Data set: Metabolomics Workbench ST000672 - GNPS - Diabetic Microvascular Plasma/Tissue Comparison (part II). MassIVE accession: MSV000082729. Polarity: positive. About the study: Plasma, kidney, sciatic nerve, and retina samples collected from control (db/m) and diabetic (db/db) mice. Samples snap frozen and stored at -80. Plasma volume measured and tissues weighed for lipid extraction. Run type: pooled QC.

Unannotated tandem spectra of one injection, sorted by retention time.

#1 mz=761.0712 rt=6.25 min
  124.9996(4)
  184.0735(100)
  185.0764(34)
  186.0780(19)

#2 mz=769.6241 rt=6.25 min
  579.5339(11)
  580.5383(100)
  752.5502(8)
  758.5665(5)

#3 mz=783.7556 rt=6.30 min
  124.9999(7)
  184.0726(100)
  185.0755(33)
  781.0697(8)

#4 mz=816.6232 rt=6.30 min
  184.0731(15)
  758.5672(100)
  816.6125(23)

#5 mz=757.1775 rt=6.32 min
  184.0728(100)
  185.0757(11)
  575.4946(6)
  666.4841(3)
  696.4593(5)
  755.5607(3)

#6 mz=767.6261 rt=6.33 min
  184.0734(33)
  185.0760(3)
  626.5197(3)
  758.5680(93)
  759.5714(100)
  760.5739(16)

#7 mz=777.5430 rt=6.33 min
  184.0761(1)
  419.2570(1)
  443.2542(1)
  478.2617(1)
  478.3278(15)
  479.3392(2)
  490.2959(1)
  502.2617(1)
  502.3278(20)
  503.3219(2)
  503.3478(1)
  518.2912(1)
  542.2907(1)
  575.5021(6)
  576.5110(1)
  581.1841(1)
  605.5442(1)
  637.4249(2)
  637.9171(1)
  640.2672(1)
  649.4157(6)
  649.9192(2)
  664.2662(2)
  737.4246(3)
  737.4545(1)
  748.0112(1)
  758.5677(2)
  758.5927(1)
  759.5774(1)
  775.0780(1)
  775.5389(1)
  777.5414(100)

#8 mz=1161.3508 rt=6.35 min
  184.0730(14)
  721.4819(4)
  758.5662(100)
  759.5621(30)
  760.5704(10)
  780.5452(54)
  781.5442(28)
  781.5790(8)
  782.5612(41)
  783.5755(9)
  783.6092(4)
  784.5893(9)
  804.5451(17)
  805.5450(3)
  805.5690(5)
  806.5667(39)
  806.6016(7)
  807.5657(8)
  1161.3354(65)

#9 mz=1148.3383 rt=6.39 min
  184.0735(6)
  597.4831(4)
  721.4739(8)
  758.5656(75)
  759.5700(10)
  780.5494(100)
  781.5525(15)
  1148.3369(34)

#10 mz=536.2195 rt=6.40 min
  73.0499(5)
  147.0649(4)
  252.9821(5)
  266.9973(20)
  283.0297(3)
  285.0462(7)
  298.9352(4)
  312.9489(14)
  312.9879(4)
  324.9865(14)
  326.9637(25)
  326.9999(54)
  327.0348(16)
  341.0173(100)
  343.0334(10)
  345.0491(4)
  369.1354(3)
  370.9463(8)
  372.9875(27)
  375.0021(19)
  386.9677(59)
  387.0967(9)
  393.0211(7)
  415.0381(27)
  415.0709(36)
  417.0949(4)
  429.1346(4)
  459.1351(15)
  519.1913(27)
  536.2162(31)

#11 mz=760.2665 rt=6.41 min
  125.0002(6)
  184.0728(100)
  185.0759(43)
  186.0775(19)
  758.1487(9)

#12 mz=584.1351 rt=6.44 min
  73.0508(6)
  193.0506(4)
  252.9889(8)
  253.0215(7)
  267.0378(4)
  298.9377(4)
  312.9563(11)
  312.9926(22)
  326.9641(18)
  327.0088(4)
  327.0283(7)
  328.9584(5)
  341.0074(8)
  358.9366(12)
  360.9367(4)
  370.9414(4)
  372.9574(32)
  372.9912(24)
  373.9510(3)
  374.9513(15)
  386.9679(100)
  387.9718(7)
  388.9688(31)
  400.9889(24)
  414.9955(5)
  432.9920(51)
  434.9962(30)
  437.0045(6)
  446.9720(86)
  460.9918(24)
  474.9950(12)
  507.0519(30)
  521.0313(15)
  567.0943(8)
  567.1208(4)
  584.1338(94)

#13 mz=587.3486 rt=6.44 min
  73.0466(4)
  301.0162(7)
  313.9420(7)
  314.9700(7)
  315.9464(20)
  327.9762(9)
  328.9745(9)
  343.0239(5)
  373.9466(19)
  374.9937(15)
  375.9563(7)
  387.9704(31)
  388.9514(5)
  388.9603(10)
  388.9691(5)
  389.9532(6)
  389.9717(36)
  400.9658(10)
  402.9905(25)
  403.9968(8)
  427.2516(100)
  434.9793(24)
  435.9961(36)
  447.9517(8)
  449.9649(66)
  449.9868(7)
  463.9880(24)
  510.0503(23)
  517.0613(6)
  524.0169(14)
  569.3467(12)
  570.1131(9)

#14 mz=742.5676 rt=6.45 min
  184.0729(15)
  601.5171(100)

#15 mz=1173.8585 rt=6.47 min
  184.0749(17)
  259.1664(3)
  597.4931(4)
  746.5773(3)
  758.5742(59)
  759.5665(19)
  760.5901(4)
  780.5494(74)
  781.5548(45)
  782.5319(5)
  782.5651(23)
  783.5479(4)
  783.5792(14)
  784.5844(73)
  785.5966(13)
  797.5555(4)
  804.5452(13)
  805.5550(5)
  805.5744(3)
  806.5612(100)
  807.5653(19)
  808.5824(22)
  809.5870(9)
  830.5551(12)
  830.5829(4)
  831.5532(6)
  831.5903(4)
  832.5692(6)

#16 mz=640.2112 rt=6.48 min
  73.0480(5)
  372.9535(9)
  386.9687(45)
  387.9682(6)
  388.9654(34)
  400.9864(6)
  404.9632(6)
  432.9925(49)
  444.9520(4)
  446.9709(100)
  448.9740(8)
  460.9537(26)
  461.0203(21)
  475.0018(48)
  493.0539(7)
  493.0918(4)
  519.0631(5)
  521.0815(15)
  563.1284(11)
  623.1840(10)
  640.2131(99)

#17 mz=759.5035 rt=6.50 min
  125.0001(8)
  184.0730(100)
  185.0758(39)
  757.1489(11)

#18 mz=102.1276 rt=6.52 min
  58.0702(2)
  60.0479(44)
  60.0847(34)
  102.1295(100)

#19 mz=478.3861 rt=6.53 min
  88.1135(100)

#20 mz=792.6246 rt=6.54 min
  184.0727(100)
  651.5367(19)
  758.5667(8)
  759.5734(8)
  782.5756(3)
  783.5731(3)
  784.5825(52)
  785.5938(4)

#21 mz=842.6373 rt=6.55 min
  184.0733(12)
  784.5834(100)
  842.6339(19)

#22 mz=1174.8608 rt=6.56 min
  184.0746(15)
  502.3251(3)
  722.4873(4)
  747.5739(5)
  758.5653(44)
  759.5789(16)
  772.5698(9)
  780.5486(31)
  780.5871(4)
  781.5290(7)
  781.5569(17)
  782.5724(10)
  784.5856(100)
  785.5803(23)
  786.5991(4)
  806.5651(64)
  807.5701(43)
  808.5775(17)
  809.5787(3)
  830.5513(3)
  1046.7582(4)
  1174.8530(90)

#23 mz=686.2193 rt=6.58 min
  147.0651(2)
  207.0320(4)
  223.0635(4)
  252.9850(2)
  254.9901(2)
  266.9984(11)
  281.0522(13)
  297.0814(3)
  341.0173(13)
  355.0705(49)
  357.0826(3)
  371.1002(19)
  386.9689(3)
  429.0889(23)
  431.1060(2)
  445.1176(4)
  446.9486(10)
  446.9788(3)
  447.9709(6)
  448.9685(35)
  460.9501(18)
  461.9529(3)
  462.9491(16)
  492.9991(2)
  493.0316(6)
  503.1075(3)
  506.9815(3)
  507.0157(2)
  508.9675(2)
  520.9532(2)
  520.9819(3)
  521.0227(3)
  553.0883(4)
  609.1124(3)
  686.2164(100)

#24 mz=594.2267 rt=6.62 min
  266.9976(8)
  326.9662(22)
  327.0029(10)
  341.0176(21)
  343.0325(5)
  372.9910(15)
  386.9688(100)
  388.9843(6)
  391.0028(9)
  415.0388(53)
  431.0705(6)
  433.0831(9)
  451.0580(8)
  475.1292(26)

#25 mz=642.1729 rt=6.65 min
  312.9863(9)
  326.9649(5)
  341.0173(3)
  372.9875(8)
  386.9682(39)
  388.9705(4)
  400.9842(14)
  432.9922(19)
  434.9933(9)
  446.9729(100)
  447.9664(3)
  448.9699(13)
  460.9502(49)
  460.9851(17)
  475.0001(12)
  495.0485(3)
  521.0281(39)
  523.0328(3)
  535.0065(9)
  565.0906(7)
  625.1396(5)
  642.1732(82)

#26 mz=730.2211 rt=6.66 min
  184.0710(3)
  252.9852(3)
  270.9952(3)
  312.9884(8)
  326.9677(5)
  432.9235(8)
  446.9340(20)
  460.9497(33)
  506.9706(65)
  508.9855(6)
  520.9518(79)
  551.0346(17)
  564.9594(5)
  566.9718(2)
  580.9627(4)
  589.5167(20)
  611.0927(6)
  730.2227(100)

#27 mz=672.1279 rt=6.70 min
  192.9794(6)
  236.9534(4)
  238.9665(7)
  239.0049(55)
  252.9831(66)
  255.0000(21)
  268.9838(9)
  270.9916(6)
  297.0466(17)
  299.0082(73)
  310.9736(10)
  312.9855(100)
  314.9978(5)
  326.9678(27)
  328.9824(5)
  357.0474(17)
  358.0822(5)
  372.9875(13)
  386.9701(15)
  416.1234(5)
  446.9269(3)
  446.9690(8)
  460.9474(26)
  462.9511(5)
  462.9602(5)
  492.9243(6)
  506.9410(16)
  506.9750(6)
  520.9360(10)
  520.9562(52)
  550.9608(7)
  552.9907(15)
  553.0123(17)
  566.9636(10)
  613.0641(4)
  672.1309(74)

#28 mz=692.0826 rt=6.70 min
  312.9919(5)
  326.9561(3)
  361.0207(3)
  372.9892(6)
  373.9853(3)
  374.9859(6)
  386.9649(5)
  388.9629(9)
  434.0088(4)
  434.9910(10)
  435.0108(4)
  446.9515(3)
  446.9690(9)
  447.9789(3)
  448.9689(19)
  460.9496(3)
  461.9518(4)
  462.9547(12)
  506.9614(4)
  508.9066(6)
  508.9424(7)
  520.9249(4)
  520.9551(5)
  521.9576(12)
  522.9570(53)
  551.5041(100)
  580.9615(4)
  582.9548(32)
  614.9926(8)
  615.0184(10)
  628.9923(10)
  692.0829(69)

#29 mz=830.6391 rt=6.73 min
  184.0740(16)
  647.4985(9)
  771.4869(9)
  772.5817(100)
  830.6289(27)

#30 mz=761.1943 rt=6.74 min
  125.0001(7)
  184.0730(100)
  185.0754(29)
  759.1575(10)

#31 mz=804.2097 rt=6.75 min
  184.0738(32)
  326.9710(5)
  386.9777(3)
  402.9598(5)
  504.3405(9)
  506.8885(7)
  520.9097(4)
  520.9404(3)
  580.9148(4)
  580.9579(100)
  582.9570(6)
  594.9343(62)
  596.9529(5)
  621.4756(4)
  624.5762(4)
  625.0065(10)
  625.0251(5)
  685.0711(5)
  727.1295(3)
  745.4666(9)
  745.5782(3)
  746.5938(12)
  760.5748(7)
  786.5954(7)
  786.6440(4)
  787.1783(8)
  787.5951(3)
  801.9747(9)
  804.2097(58)

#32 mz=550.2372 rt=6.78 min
  73.0477(5)
  252.9798(11)
  267.0091(5)
  295.2414(5)
  324.9908(7)
  326.9581(12)
  327.0022(66)
  327.0417(15)
  341.0172(100)
  343.0210(5)
  359.0397(5)
  372.9874(14)
  386.9680(10)
  387.0948(28)
  387.1125(9)
  415.0755(88)
  417.0919(11)
  431.0583(6)
  477.1390(6)
  550.2342(29)

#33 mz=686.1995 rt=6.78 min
  240.0090(4)
  252.9824(12)
  253.9795(4)
  254.9801(6)
  256.9833(3)
  268.9777(4)
  315.0543(2)
  326.9652(7)
  341.0163(6)
  341.0302(3)
  355.0630(10)
  371.0204(2)
  384.9896(6)
  386.9716(14)
  429.0942(4)
  432.9152(15)
  432.9365(6)
  446.9321(49)
  446.9700(9)
  458.9664(3)
  460.9520(59)
  462.9422(6)
  492.9914(26)
  504.9169(11)
  506.9744(39)
  507.0025(3)
  508.9644(11)
  508.9872(3)
  518.9733(4)
  520.9610(13)
  522.9531(5)
  553.0492(5)
  564.9927(20)
  578.9956(6)
  609.0894(2)
  686.1988(100)

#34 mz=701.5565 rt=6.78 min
  73.0482(4)
  207.0303(10)
  208.0334(5)
  223.0625(13)
  224.0633(6)
  250.9643(4)
  265.0169(4)
  266.9972(28)
  268.0005(16)
  281.0510(34)
  282.0530(33)
  297.0826(13)
  298.0862(10)
  337.2739(14)
  338.2753(17)
  341.0174(33)
  342.0162(35)
  355.0689(77)
  356.0684(100)
  364.2625(11)
  365.2637(9)
  371.1019(76)
  372.0993(84)
  373.0916(5)
  387.9707(4)
  415.0334(4)
  429.0872(20)
  430.0881(34)
  445.1206(36)
  446.1193(57)
  446.9727(4)
  447.9476(3)
  460.9475(4)
  504.1049(5)
  520.1399(5)
  560.5096(6)

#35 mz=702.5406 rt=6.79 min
  207.0335(4)
  223.0618(6)
  266.9971(11)
  267.9978(5)
  268.9967(6)
  281.0511(14)
  282.0521(8)
  283.0470(9)
  297.0810(6)
  299.0799(4)
  341.0149(11)
  342.0185(7)
  343.0158(13)
  355.0695(26)
  356.0695(19)
  357.0665(37)
  371.1010(27)
  372.0993(18)
  373.0977(40)
  429.0898(7)
  430.0883(5)
  431.0858(14)
  445.1180(14)
  446.1223(9)
  447.1185(21)
  462.9511(3)
  521.1358(6)
  561.5237(100)
  702.5415(71)

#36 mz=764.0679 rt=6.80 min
  124.9997(4)
  184.0724(100)
  185.0755(39)
  186.0771(33)
  187.0801(6)
  579.5312(42)
  760.5792(4)
  761.5936(4)

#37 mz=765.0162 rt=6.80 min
  86.0971(5)
  124.9983(7)
  184.0714(100)
  185.0764(54)
  186.0747(39)
  187.0788(7)
  579.5348(80)
  580.5377(47)
  623.5137(9)
  623.5577(14)
  624.5145(6)

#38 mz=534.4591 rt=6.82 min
  252.2697(9)
  264.2624(77)
  264.2745(100)
  281.0473(38)
  326.9657(51)
  397.0516(45)
  457.1286(24)
  503.0964(50)

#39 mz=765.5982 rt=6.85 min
  184.0730(6)
  185.0750(3)
  186.0765(4)
  579.5316(5)
  580.5342(46)
  624.5410(14)
  760.5788(2)
  765.5914(100)

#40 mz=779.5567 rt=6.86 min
  125.0030(1)
  184.0719(2)
  360.2484(1)
  445.2589(1)
  478.2484(1)
  478.3280(11)
  479.3180(1)
  502.7419(1)
  504.2685(1)
  504.3454(13)
  505.3518(2)
  520.9359(1)
  577.5161(2)
  577.5430(1)
  578.5082(1)
  578.5281(1)
  582.9758(1)
  594.5464(1)
  637.5416(2)
  638.4323(2)
  638.5584(18)
  651.4391(4)
  651.9562(2)
  739.4391(1)
  739.4583(2)
  744.6207(1)
  744.6322(1)
  758.5748(1)
  760.5419(1)
  760.5855(5)
  772.4926(1)
  772.5082(1)
  779.5615(100)
